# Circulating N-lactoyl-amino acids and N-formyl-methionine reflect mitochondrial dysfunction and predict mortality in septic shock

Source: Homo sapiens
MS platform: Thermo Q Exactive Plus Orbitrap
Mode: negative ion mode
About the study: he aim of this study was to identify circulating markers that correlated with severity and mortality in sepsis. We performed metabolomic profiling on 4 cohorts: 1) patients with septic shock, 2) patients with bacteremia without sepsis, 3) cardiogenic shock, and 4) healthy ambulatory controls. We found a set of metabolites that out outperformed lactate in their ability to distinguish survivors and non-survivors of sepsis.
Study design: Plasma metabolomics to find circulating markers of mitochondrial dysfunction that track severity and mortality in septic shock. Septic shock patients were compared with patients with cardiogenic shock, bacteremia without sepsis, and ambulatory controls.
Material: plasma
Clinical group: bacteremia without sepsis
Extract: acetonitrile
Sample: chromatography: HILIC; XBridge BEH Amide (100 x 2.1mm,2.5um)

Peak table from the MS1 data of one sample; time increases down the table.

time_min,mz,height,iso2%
4.67,142.996,3.8e4,-
4.69,99.007,3.4e5,-
4.69,213.113,2.8e5,-
4.69,609.329,6.1e4,-
4.69,158.046,4.8e4,-
4.69,225.088,4.2e4,-
4.71,204.014,5.6e5,-
4.71,209.057,1.8e5,-
4.71,266.014,1.3e5,-
4.71,599.050,1.1e5,-
4.71,490.072,7.2e4,-
4.71,209.067,5.4e4,-
4.73,142.087,4.3e5,-
4.73,269.060,2.8e5,-
4.73,577.068,2.2e5,-
4.73,226.058,2.0e5,-
4.73,336.657,1.3e5,-
4.73,283.078,9.7e4,-
4.73,469.056,8.2e4,-
4.73,409.035,6.9e4,-
4.73,533.077,5.6e4,-
4.73,244.006,5.1e4,-
4.73,173.093,4.0e4,-
4.73,141.023,3.9e4,-
4.75,624.339,3.2e5,-
4.75,199.098,2.6e5,-
4.75,182.113,2.0e5,-
4.75,403.122,1.6e5,-
4.75,181.948,1.6e5,-
4.75,504.133,1.4e5,-
4.75,201.113,8.8e4,-
4.75,199.072,4.2e4,-
4.75,327.069,3.9e4,-
4.77,113.024,7.5e5,-
4.77,592.074,5.7e5,-
4.77,356.099,5.2e5,-
4.77,385.088,5.1e5,-
4.77,214.102,4.7e5,-
4.77,112.015,3.6e5,-
4.77,122.000,3.1e5,-
4.77,673.192,2.7e5,-
4.77,322.065,2.5e5,-
4.77,397.116,2.3e5,-
4.77,403.027,2.1e5,-
4.77,74.025,1.5e5,-
4.77,466.205,1.4e5,-
4.77,343.187,1.4e5,-
4.77,305.039,1.4e5,-
4.77,106.044,1.0e5,-
4.77,608.049,9.8e4,-
4.77,396.119,7.8e4,-
4.77,561.119,6.8e4,-
4.77,641.319,6.5e4,-
4.77,205.044,6.4e4,-
4.77,267.010,6.2e4,-
4.77,431.182,5.3e4,-
4.79,365.071,8.5e5,-
4.79,360.130,5.7e5,-
4.79,262.069,4.0e5,-
4.79,111.031,3.7e5,-
4.79,339.056,2.3e5,-
4.79,140.023,2.2e5,-
4.79,166.003,1.9e5,-
4.79,163.040,1.6e5,-
4.79,590.109,1.1e5,-
4.79,307.084,1.1e5,-
4.79,797.096,9.9e4,-
4.79,202.049,9.4e4,-
4.79,183.378,8.9e4,-
4.79,383.122,8.8e4,-
4.79,332.079,8.6e4,-
4.79,410.147,8.2e4,-
4.79,258.075,7.5e4,-
4.79,199.170,6.7e4,-
4.79,107.050,6.2e4,-
4.79,208.061,5.3e4,-
4.81,84.951,4.0e5,-
4.81,541.265,2.1e5,-
4.81,324.072,2.1e5,-
4.81,506.182,1.7e5,-
4.81,217.083,1.7e5,-
4.81,239.991,1.6e5,-
4.81,166.029,1.4e5,-
4.81,612.227,1.1e5,-
4.81,277.074,9.9e4,-
4.81,180.700,9.3e4,-
4.81,241.988,6.7e4,-
4.81,338.060,6.2e4,-
4.81,221.012,6.1e4,-
4.81,337.095,4.8e4,-
4.81,104.007,3.8e4,-
4.83,531.109,9.8e5,-
4.83,264.035,4.2e5,-
4.83,736.130,2.5e5,-
4.83,171.066,2.1e5,-
4.83,443.167,1.0e5,-
4.83,236.060,9.1e4,-
4.83,547.083,8.7e4,-
4.83,573.037,8.7e4,-
4.83,281.957,7.4e4,-
4.83,181.000,6.7e4,-
4.83,281.249,6.6e4,-
4.83,346.038,5.6e4,-
4.83,182.011,4.2e4,-
4.84,675.165,9.9e5,-
4.84,348.070,7.2e5,-
4.84,150.055,6.5e5,-
4.84,513.141,4.0e5,-
4.84,389.084,2.8e5,-
4.84,189.088,2.7e5,-
4.84,200.968,2.5e5,-
4.84,134.028,2.1e5,-
4.84,136.007,2.0e5,-
4.84,362.065,2.0e5,-
4.84,338.088,2.0e5,-
4.84,471.125,1.8e5,-
4.84,152.996,1.6e5,-
4.84,200.986,1.3e5,-
4.84,80.965,1.2e5,-
4.84,165.023,8.2e4,-
4.84,408.091,7.5e4,-
4.84,377.137,6.5e4,-
4.84,364.062,6.4e4,-
4.84,116.085,6.2e4,-
4.84,343.995,6.1e4,-
4.84,158.939,5.8e4,-
4.84,221.951,5.5e4,-
4.84,643.334,5.1e4,-
4.84,430.073,4.8e4,-
4.84,166.013,4.7e4,-
4.84,135.971,4.3e4,-
4.84,269.088,4.2e4,-
4.86,296.135,5.9e5,-
4.86,85.004,5.7e5,-
4.86,483.148,5.0e5,-
4.86,426.013,4.1e5,-
4.86,191.020,3.2e5,-
4.86,117.069,2.9e5,-
4.86,473.141,2.3e5,-
4.86,278.981,1.7e5,-
4.86,194.906,1.5e5,-
4.86,678.106,1.5e5,-
4.86,204.088,1.4e5,-
4.86,112.937,1.3e5,-
4.86,106.041,8.7e4,-
4.86,88.988,8.6e4,-
4.86,145.014,7.7e4,-
4.86,220.065,6.9e4,-
4.86,115.004,4.1e4,-
4.86,135.045,4.1e4,-
4.88,98.025,7.1e5,-
4.88,187.061,6.4e5,-
4.88,74.025,4.9e5,-
4.88,193.017,4.5e5,-
4.88,198.075,4.0e5,-
4.88,156.053,2.5e5,-
4.88,84.046,1.7e5,-
4.88,291.109,1.4e5,-
4.88,188.093,1.4e5,-
4.88,534.049,1.1e5,-
4.88,477.113,8.6e4,-
4.88,147.043,7.8e4,-
4.88,215.104,5.6e4,-
4.88,327.063,5.5e4,-
4.88,199.007,5.3e4,-
4.88,135.895,4.5e4,-
4.90,329.029,8.6e5,-
4.90,326.109,7.0e5,-
4.90,281.067,6.7e5,-
4.90,227.961,4.7e5,-
4.90,134.895,3.6e5,-
4.90,275.032,3.2e5,-
4.90,124.002,3.0e5,-
4.90,307.047,3.0e5,-
4.90,339.092,2.7e5,-
4.90,189.040,2.6e5,-
4.90,476.025,2.5e5,-
4.90,210.038,2.2e5,-
4.90,286.978,2.2e5,-
4.90,104.036,2.1e5,-
4.90,257.078,2.1e5,-
4.90,333.057,1.7e5,-
4.90,310.114,1.6e5,-
4.90,334.095,1.3e5,-
4.90,109.041,1.1e5,-
4.90,136.892,1.1e5,-
4.90,251.018,1.0e5,-
4.90,150.017,1.0e5,-
4.90,365.089,7.9e4,-
4.90,122.025,7.9e4,-
4.90,112.040,7.6e4,-
4.90,123.961,5.9e4,-
4.90,94.005,5.0e4,-
4.90,299.968,4.4e4,-
4.92,206.010,4.5e5,-
4.92,223.098,2.3e5,-
4.92,174.077,1.7e5,-
4.92,179.108,1.4e5,-
4.92,181.966,1.0e5,-
4.92,285.095,9.0e4,-
4.92,164.000,8.8e4,-
4.92,229.083,8.0e4,-
4.92,364.092,6.5e4,-
4.94,357.111,7.5e5,-
4.94,292.140,3.1e5,-
4.94,633.297,2.3e5,-
4.94,356.114,2.1e5,-
4.94,182.025,1.8e5,-
4.94,192.029,1.3e5,-
4.94,288.014,9.1e4,-
4.94,672.252,8.0e4,-
4.96,179.038,4.2e5,-
4.96,292.072,2.2e5,-
4.96,123.056,2.1e5,-
4.96,298.160,1.7e5,-
4.96,338.109,1.5e5,-
4.96,334.081,1.2e5,-
4.96,158.989,4.8e4,-
4.98,293.069,8.3e5,-
4.98,102.056,6.3e5,-
4.98,118.041,2.6e5,-
4.98,158.119,2.1e5,-
4.98,247.093,1.8e5,-
4.98,369.121,1.3e5,-
4.98,202.109,1.1e5,-
4.98,359.102,1.1e5,-
5.00,287.161,3.4e5,-
5.00,124.002,3.0e5,-
5.00,97.041,2.7e5,-
5.00,213.113,2.4e5,-
5.00,116.972,1.7e5,-
5.00,78.986,1.3e5,-
5.00,143.021,1.1e5,-
5.02,85.030,8.8e5,-
5.02,103.040,8.2e5,-
5.02,90.019,7.1e5,-
5.02,366.118,6.4e5,-
5.02,355.145,5.4e5,-
5.02,340.125,4.9e5,-
5.02,128.072,4.1e5,-
5.02,245.043,3.5e5,-
5.02,264.088,2.7e5,-
5.02,346.145,2.3e5,-
5.02,201.077,1.9e5,-
5.02,332.129,1.5e5,-
5.02,247.040,1.3e5,-
5.02,442.193,1.0e5,-
5.02,275.054,8.6e4,-
5.04,79.957,8.2e5,-
5.04,210.088,7.7e5,-
5.04,173.093,4.0e5,-
5.04,326.146,3.8e5,-
5.04,203.067,3.6e5,-
5.04,299.136,3.1e5,-
5.04,241.108,2.6e5,-
5.04,506.151,2.4e5,-
5.04,173.045,2.2e5,-
5.04,73.019,2.2e5,-
5.04,235.082,1.4e5,-
5.04,192.034,1.3e5,-
5.04,217.072,1.0e5,-
5.06,366.151,7.9e5,-
5.06,132.066,6.3e5,-
5.06,291.103,5.7e5,-
5.06,175.025,5.2e5,-
5.06,253.081,3.7e5,-
5.06,353.156,3.6e5,-
5.06,125.007,3.1e5,-
5.06,202.072,2.8e5,-
5.06,160.025,2.7e5,-
5.06,219.045,2.5e5,-
5.06,454.093,2.1e5,-
5.06,313.115,1.8e5,-
5.06,172.098,1.8e5,-
5.06,221.062,1.6e5,-
5.06,246.981,1.4e5,-
5.06,512.171,1.4e5,-
5.08,501.219,9.6e5,-
5.08,269.088,8.6e5,-
5.08,394.135,6.8e5,-
5.08,272.098,6.2e5,-
5.08,153.092,5.3e5,-
5.08,185.057,5.1e5,-
5.08,217.048,5.0e5,-
5.08,215.043,4.4e5,-
5.08,231.082,4.3e5,-
5.08,201.113,3.9e5,-
5.08,296.135,3.7e5,-
5.08,278.118,3.6e5,-
5.08,205.054,3.5e5,-
5.08,269.060,3.4e5,-
5.08,215.022,3.2e5,-
5.08,178.975,3.1e5,-
5.08,305.023,2.3e5,-
5.08,84.009,2.3e5,-
5.08,184.992,2.0e5,-
5.08,118.045,1.8e5,-
5.08,344.134,1.7e5,-
5.08,335.649,1.3e5,-
5.08,201.088,1.3e5,-
5.08,87.020,1.2e5,-
5.08,108.030,9.0e4,-
5.10,179.048,9.3e5,-
5.10,312.094,8.7e5,-
5.10,400.690,7.0e5,-
5.10,191.056,6.9e5,-
5.10,163.025,5.8e5,-
5.10,248.072,5.7e5,-
5.10,223.020,4.8e5,-
5.10,310.658,4.7e5,-
5.10,145.062,4.2e5,-
5.10,318.114,4.2e5,-
5.10,143.024,4.2e5,-
5.10,490.721,3.8e5,-
5.10,121.039,3.5e5,-
5.10,241.081,3.5e5,-
5.10,133.051,3.4e5,-
5.10,321.080,3.4e5,-
5.10,407.096,3.1e5,-
5.10,264.072,2.9e5,-
5.10,135.048,2.8e5,-
5.10,185.160,2.0e5,-
5.10,179.083,1.9e5,-
5.10,86.052,1.9e5,-
5.10,113.028,1.8e5,-
5.10,179.029,1.7e5,-
5.10,113.065,1.6e5,-
5.10,125.053,1.6e5,-
5.10,176.056,1.4e5,-
5.10,171.027,1.3e5,-
5.10,277.087,1.2e5,-
5.10,71.050,1.2e5,-
5.10,178.072,9.0e4,-
5.12,497.749,6.9e5,-
5.12,485.166,4.5e5,-
5.12,324.131,4.2e5,-
5.12,179.135,3.6e5,-
5.12,231.098,3.5e5,-
5.12,193.072,3.3e5,-
5.12,112.985,3.0e5,-
5.12,404.205,2.5e5,-
5.12,403.700,2.3e5,-
5.12,293.176,1.8e5,-
5.12,101.021,1.6e5,-
5.12,86.001,1.4e5,-
5.12,121.033,1.4e5,-
5.12,381.150,1.4e5,-
5.12,70.994,9.6e4,-
5.14,196.073,8.1e5,-
5.14,317.129,7.6e5,-
5.14,451.220,7.0e5,-
5.14,88.041,6.1e5,-
5.14,275.108,5.6e5,-
5.14,109.041,4.1e5,-
5.14,329.109,2.8e5,-
5.14,76.023,2.6e5,-
5.14,104.062,2.5e5,-
5.14,158.046,2.3e5,-
5.14,225.054,1.8e5,-
5.14,128.005,1.7e5,-
5.14,335.129,1.7e5,-
5.14,92.064,1.3e5,-
5.14,116.025,1.3e5,-
5.14,377.146,1.2e5,-
5.14,71.034,1.1e5,-
5.16,173.057,9.8e5,-
5.16,163.061,8.9e5,-
5.16,159.077,7.0e5,-
5.16,171.066,3.2e5,-
5.16,496.230,2.9e5,-
5.16,110.045,2.7e5,-
5.16,201.038,2.2e5,-
5.16,327.101,1.8e5,-
5.17,567.317,9.7e5,-
5.17,99.009,9.0e5,-
5.17,225.061,8.7e5,-
5.17,122.045,8.1e5,-
5.17,115.040,7.3e5,-
5.17,316.116,6.3e5,-
5.17,76.040,5.9e5,-
5.17,364.137,5.6e5,-
5.17,107.035,5.4e5,-
5.17,102.046,4.6e5,-
5.17,120.057,4.0e5,-
5.17,370.156,3.7e5,-
5.17,156.027,3.5e5,-
5.17,94.039,3.3e5,-
5.17,81.035,3.2e5,-
5.17,559.209,3.2e5,-
5.17,227.079,3.0e5,-
5.17,152.056,2.7e5,-
5.17,169.070,2.7e5,-
5.17,237.091,2.4e5,-
5.17,267.079,2.4e5,-
5.17,183.060,2.4e5,-
5.17,153.059,2.3e5,-
5.17,219.064,2.3e5,-
5.17,320.110,1.8e5,-
5.17,133.014,1.3e5,-
5.17,226.057,1.2e5,-
